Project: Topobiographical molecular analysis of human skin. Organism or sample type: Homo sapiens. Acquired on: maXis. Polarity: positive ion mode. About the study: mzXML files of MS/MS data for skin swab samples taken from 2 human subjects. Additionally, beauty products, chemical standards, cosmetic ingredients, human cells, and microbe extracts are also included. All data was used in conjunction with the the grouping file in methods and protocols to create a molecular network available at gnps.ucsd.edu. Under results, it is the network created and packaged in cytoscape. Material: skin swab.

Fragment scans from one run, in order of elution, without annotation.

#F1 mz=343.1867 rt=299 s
99.0888  5, 105.0334  50, 106.0388  16, 107.0419  5,
109.0673  5, 121.0966  5, 124.1170  5, 131.0033  6,
159.2013  5, 163.0751  100, 164.0785  24, 176.9889  5,
187.1046  5, 199.0114  5, 211.1678  5, 216.1225  5,
296.1289  5, 307.1470  5, 309.2048  7, 310.2069  7,
328.2126  7, 341.2682  7

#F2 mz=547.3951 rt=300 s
107.0871  13, 125.0968  18, 147.0824  9, 189.1095  16,
227.1278  20, 245.1349  15, 246.1436  17, 277.1401  9,
285.2045  16, 321.1356  9, 337.1077  19, 359.2429  45,
360.2468  13, 369.2273  33, 372.2480  14, 380.1322  11,
387.2382  100, 388.2414  24, 511.3306  25, 529.3395  39,
530.3452  32, 545.3422  14

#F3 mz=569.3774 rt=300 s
95.0886  49, 127.0780  45, 217.1143  44, 234.1429  44,
256.1360  44, 280.0005  42, 293.1289  45, 303.1181  44,
334.1481  49, 341.2542  42, 393.2170  44, 397.2090  58,
533.3323  76, 535.2974  49, 535.3278  84, 537.3364  58,
542.9902  51, 553.3301  80, 554.3065  44, 567.3195  84,
567.3298  100, 567.3489  67

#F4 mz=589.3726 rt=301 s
125.0965  8, 153.0909  7, 157.0864  7, 213.1130  23,
214.1148  7, 227.1288  57, 383.2060  40, 384.2104  18,
397.2198  23, 398.2251  8, 401.2168  100, 402.2206  21,
415.2313  46, 416.2330  14, 535.2896  13, 536.2894  7,
553.3007  55, 554.3058  17, 555.3140  10, 571.3115  59,
572.3124  26, 573.3120  9

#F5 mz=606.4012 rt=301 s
125.0959  41, 147.0788  11, 171.1044  16, 175.0947  15,
214.1122  17, 227.1283  62, 261.1081  27, 267.1583  21,
365.1324  52, 366.1368  36, 383.2081  19, 401.2157  100,
402.2214  13, 415.2300  63, 535.2916  14, 553.2987  50,
571.3121  48, 572.3102  50, 589.3190  34, 590.3287  15,
604.3554  14, 606.4092  14

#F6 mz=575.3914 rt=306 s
97.1011  14, 125.0961  23, 171.1005  14, 189.1123  11,
227.1277  78, 228.1289  16, 245.1382  34, 313.1993  9,
337.1024  25, 365.1346  14, 369.2283  51, 370.2306  12,
387.2379  100, 388.2419  28, 397.2220  22, 399.2389  9,
415.2340  58, 537.3335  8, 539.3224  37, 540.3253  17,
557.3331  76, 558.3350  27

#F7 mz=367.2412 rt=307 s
109.0673  2, 117.0701  2, 151.0966  1, 159.1035  2,
163.0703  1, 163.1185  2, 171.1023  2, 177.0975  2,
189.1190  1, 211.0929  1, 213.9158  2, 243.0955  3,
245.1643  2, 251.1084  2, 265.1686  1, 275.2010  1,
317.1687  1, 340.6711  1, 364.2237  2, 365.0665  1,
365.1363  100, 367.2444  3

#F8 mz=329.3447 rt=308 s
105.0112  5, 105.0340  17, 127.1118  9, 139.0070  6,
149.0598  87, 149.0968  6, 171.1006  7, 172.1008  6,
179.1698  6, 185.0833  7, 188.0814  6, 193.0546  6,
194.1251  7, 218.1881  6, 223.0845  6, 234.1036  8,
267.7714  9, 268.2642  100, 269.2686  31, 279.2378  9,
293.2144  12, 327.2753  7

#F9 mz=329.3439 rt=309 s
105.0328  23, 109.1025  7, 121.1010  6, 133.0685  7,
141.0915  6, 149.0596  97, 167.1139  6, 168.1101  8,
185.1292  8, 197.1282  6, 201.1487  12, 214.1454  7,
217.0940  7, 219.8387  7, 223.0873  6, 259.2096  8,
267.0658  7, 268.2646  100, 269.2697  12, 275.2173  9,
278.2203  8, 296.2281  7

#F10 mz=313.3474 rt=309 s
95.0848  8, 105.0326  66, 105.0729  8, 106.0365  9,
121.1010  11, 123.1134  9, 141.1222  8, 149.0596  100,
177.1608  8, 179.1458  10, 205.0986  9, 268.2625  56,
269.2713  19, 276.2011  9, 277.2164  15, 278.2203  9,
279.2321  8, 293.0815  10, 294.2821  34, 295.2434  9,
295.2899  10, 311.1671  9

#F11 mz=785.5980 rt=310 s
119.0879  2, 211.2083  2, 243.0703  1, 268.2638  100,
269.2671  21, 293.2073  1, 293.9670  1, 330.9323  1,
371.3272  77, 372.3300  18, 373.3304  3, 374.2899  2,
412.2355  2, 414.2159  1, 415.2073  4, 416.2141  1,
428.2935  1, 432.2444  1, 435.1925  2, 437.1999  2,
438.1958  3, 520.6489  1

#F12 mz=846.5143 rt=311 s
105.0673  6, 107.0870  3, 111.0433  6, 119.0847  50,
120.0893  5, 133.0632  4, 135.0809  18, 147.0663  3,
233.0764  3, 304.0917  3, 397.1995  4, 399.1849  3,
415.2116  100, 416.2152  25, 417.2198  9, 432.2390  20,
433.2423  8, 434.2323  4, 435.2774  3, 437.1939  100,
438.1960  10, 843.3572  3

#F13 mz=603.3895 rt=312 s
107.0848  5, 125.0943  13, 153.0916  6, 171.1018  5,
189.1098  8, 227.1288  54, 228.1321  6, 229.1349  4,
261.1120  8, 365.1353  16, 366.1400  5, 379.2082  6,
397.2210  48, 398.2243  7, 415.2339  100, 416.2354  27,
549.3030  13, 567.3183  46, 568.3218  19, 569.3209  6,
585.3289  53, 586.3288  16

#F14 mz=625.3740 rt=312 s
109.0631  11, 109.1005  7, 164.0491  7, 183.0736  7,
211.0888  10, 227.1299  8, 229.0911  9, 249.1054  7,
310.2353  25, 311.1882  8, 337.1057  100, 337.2346  11,
338.1097  19, 398.2402  7, 400.2504  7, 416.2343  10,
437.2184  7, 569.3225  8, 587.3192  11, 606.4197  7,
607.4152  10, 623.3777  14

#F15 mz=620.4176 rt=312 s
97.1000  18, 125.0960  27, 171.0993  14, 227.0623  8,
227.1277  58, 228.1294  10, 245.1378  11, 333.2005  10,
335.2126  15, 337.1025  28, 365.1356  15, 397.2234  29,
401.2083  9, 415.2341  100, 416.2321  14, 567.3179  40,
568.3229  14, 585.3240  70, 586.3332  12, 587.3418  14,
603.3322  17, 618.3706  11

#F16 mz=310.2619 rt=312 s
91.0533  35, 111.0843  29, 121.1010  34, 131.0875  27,
139.1194  32, 143.1012  52, 153.9966  30, 163.1129  35,
165.0862  31, 176.1197  31, 189.1080  35, 207.1336  47,
213.0760  32, 215.1387  29, 232.0396  32, 235.0079  27,
246.1987  29, 248.1367  30, 255.1730  27, 273.1781  31,
290.1650  32, 291.1943  100

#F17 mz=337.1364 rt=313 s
105.0335  8, 112.0777  8, 138.0942  8, 143.1060  8,
144.9815  8, 151.9801  7, 163.0727  8, 177.1291  8,
195.1028  8, 214.1745  15, 218.0060  8, 221.1210  9,
236.0178  14, 257.9915  10, 263.0875  8, 271.0149  7,
275.2074  9, 287.0543  7, 323.1663  8, 326.1827  8,
334.6682  9, 335.2175  100

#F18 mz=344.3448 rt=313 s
105.0331  59, 120.9960  5, 138.0989  4, 163.0755  100,
164.0781  11, 164.1178  5, 165.0871  5, 169.1234  5,
193.1042  5, 207.9702  5, 209.1554  5, 227.1202  5,
243.2440  7, 276.2672  7, 278.2847  9, 291.2600  5,
308.2947  38, 309.2955  15, 317.1330  5, 326.3037  7,
327.3131  6, 342.2863  5

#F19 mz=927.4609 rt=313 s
119.0848  44, 127.1162  30, 128.0606  37, 129.0671  53,
131.0861  30, 158.1103  33, 165.0718  39, 225.1427  33,
247.1476  33, 321.9275  31, 366.2205  49, 418.2683  31,
507.2306  39, 533.6541  31, 546.2663  41, 589.1489  32,
642.8685  36, 726.3436  33, 790.9995  33, 908.5515  39,
923.0140  100, 924.0220  78

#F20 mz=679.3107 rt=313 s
123.0781  4, 135.1198  4, 153.1293  6, 181.1365  5,
227.1271  8, 256.8271  4, 336.2307  6, 337.1050  56,
338.1067  19, 339.1128  6, 363.1845  4, 365.1353  100,
365.2234  6, 366.1408  16, 367.1435  7, 398.2256  6,
453.2512  5, 623.3596  7, 624.3600  5, 626.6843  5,
676.3979  4, 677.3944  5

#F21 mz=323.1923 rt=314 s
105.0687  26, 107.0479  25, 118.0387  27, 131.0482  21,
133.0660  49, 151.0756  51, 151.1139  18, 161.0590  19,
171.0774  26, 176.0828  62, 177.0897  64, 191.0928  18,
203.1077  18, 229.1266  21, 230.1306  22, 255.0967  21,
259.1685  29, 269.1183  21, 281.1183  38, 321.1110  100,
321.1642  19, 321.2031  32

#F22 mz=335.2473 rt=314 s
105.0370  71, 128.0617  44, 147.0210  44, 149.0142  40,
149.0594  100, 150.0641  90, 151.0634  44, 167.0599  46,
183.1031  40, 234.1825  56, 235.1267  67, 239.1527  52,
252.2405  42, 257.1554  50, 259.9398  44, 264.1269  48,
268.1552  44, 295.1169  44, 297.0704  42, 301.1761  85,
313.2185  40, 320.1531  44

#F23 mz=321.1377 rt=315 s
107.0521  98, 109.0983  63, 116.1081  58, 117.0699  56,
151.0749  88, 151.1086  65, 155.1433  60, 160.9821  58,
163.0776  58, 166.0642  58, 177.0892  63, 187.1199  63,
189.0887  67, 191.1364  63, 198.1007  56, 223.1347  56,
229.1230  91, 275.0093  63, 278.1671  74, 299.9041  63,
314.1550  58, 319.1872  100

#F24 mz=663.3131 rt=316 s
95.0867  12, 145.1035  14, 179.1563  10, 191.0979  11,
215.0568  10, 227.1278  10, 316.1704  10, 321.1088  100,
322.1142  28, 345.1695  15, 352.2010  10, 353.0672  10,
353.1008  13, 365.1377  50, 366.1409  27, 417.1018  11,
455.2462  12, 465.1298  10, 506.2509  11, 569.6901  12,
595.3755  10, 611.3889  12

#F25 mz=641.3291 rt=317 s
95.0511  74, 95.0867  83, 102.0756  80, 115.0394  71,
119.0855  69, 128.0571  69, 129.0715  100, 141.0914  71,
158.1192  74, 186.1122  74, 269.1098  71, 292.1935  69,
303.0384  80, 326.1680  94, 337.1025  100, 338.1191  71,
344.2651  69, 379.1945  86, 390.1085  71, 442.6815  80,
493.2992  83, 561.4205  74

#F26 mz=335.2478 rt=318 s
105.0340  55, 106.0346  33, 134.0587  36, 140.0189  31,
150.0639  100, 151.1477  33, 160.9973  42, 183.1272  37,
195.0917  30, 204.0577  31, 212.1308  33, 227.0675  37,
242.1165  36, 244.0725  36, 249.0801  37, 287.1551  30,
290.1902  30, 305.1585  30, 305.2194  30, 319.2358  34,
333.2039  39, 333.2764  33

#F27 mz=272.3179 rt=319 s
105.0314  100, 117.0915  44, 121.0966  69, 123.0737  42,
150.1327  42, 158.9554  50, 193.1815  40, 200.0673  44,
201.0837  65, 204.1089  40, 209.1904  42, 220.8893  46,
232.1333  65, 233.1553  52, 237.0726  42, 237.1870  94,
250.0727  44, 270.2331  42

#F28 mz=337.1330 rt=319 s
105.0314  12, 107.0871  13, 130.0832  13, 155.9865  11,
165.0615  16, 168.8636  12, 193.1262  11, 212.0151  11,
223.1348  11, 231.0109  11, 233.1516  15, 237.0849  11,
238.9252  12, 258.0840  13, 260.1546  12, 261.1818  12,
279.0632  12, 288.1196  16, 295.1989  22, 325.1277  14,
330.1407  13, 335.2193  100

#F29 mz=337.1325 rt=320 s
147.1175  12, 149.0968  13, 157.0811  11, 159.9673  10,
196.0467  12, 207.0966  12, 215.1387  10, 222.1174  16,
227.1263  14, 247.2074  11, 257.0662  13, 257.1594  10,
267.1633  11, 270.0731  14, 282.2575  11, 284.1178  13,
298.1544  12, 313.8383  11, 319.2225  9, 326.1612  11,
328.2002  14, 335.2196  100

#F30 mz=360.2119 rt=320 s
105.0329  33, 106.0397  5, 109.0631  3, 109.1026  3,
163.0753  100, 164.0149  3, 164.0766  16, 165.0765  3,
171.1058  3, 185.1265  3, 188.0650  3, 207.1310  3,
213.0819  3, 217.1404  4, 219.1553  3, 271.0869  3,
296.1049  3, 305.2370  3, 325.1985  7, 343.2059  6,
343.2532  3, 358.2869  3
